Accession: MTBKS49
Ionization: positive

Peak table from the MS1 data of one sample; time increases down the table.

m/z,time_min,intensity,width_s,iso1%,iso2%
494.325,15.03,5.8e1,3,-,-
658.268,15.03,5.6e1,4,-,-
1282.533,15.03,4.4e1,9,-,-
753.259,15.03,4.1e1,4,-,-
1279.512,15.04,1.9e2,9,-,-
673.284,15.04,1.6e2,8,-,-
657.285,15.04,1.3e2,12,-,-
1244.075,15.04,1.0e2,7,-,-
665.273,15.04,9.3e1,11,-,-
661.257,15.04,7.6e1,9,-,-
684.272,15.04,6.6e1,5,-,-
1349.442,15.04,6.3e1,7,74,-
501.366,15.04,6.2e1,7,-,-
986.612,15.04,5.6e1,7,-,-
678.306,15.04,5.5e1,4,-,-
101.010,15.04,5.4e1,37,-,-
1311.518,15.04,4.7e1,4,-,-
112.017,15.04,1.7e2,6,-,-
622.548,15.04,1.7e2,10,-,-
1275.554,15.04,1.3e2,8,61,-
668.270,15.04,1.2e2,9,-,-
607.286,15.04,7.1e1,10,-,-
613.478,15.04,6.7e1,11,-,-
727.184,15.04,6.4e1,9,-,-
101.508,15.04,6.2e1,30,-,-
1239.534,15.04,5.5e1,4,-,-
818.483,15.04,3.9e1,5,-,-
1260.560,15.05,9.0e1,6,-,-
628.301,15.05,6.5e1,9,-,-
693.281,15.05,6.4e1,9,-,-
666.285,15.05,5.3e1,4,-,-
1330.747,15.05,4.8e1,6,-,-
601.426,15.05,4.5e1,5,-,-
140.979,15.05,4.3e1,6,-,-
1574.870,15.05,4.0e1,4,-,-
721.282,15.06,1.6e2,10,-,-
717.277,15.06,1.1e2,7,-,-
817.466,15.06,8.2e1,4,-,-
627.490,15.06,7.8e1,4,-,-
617.417,15.06,6.6e1,4,-,-
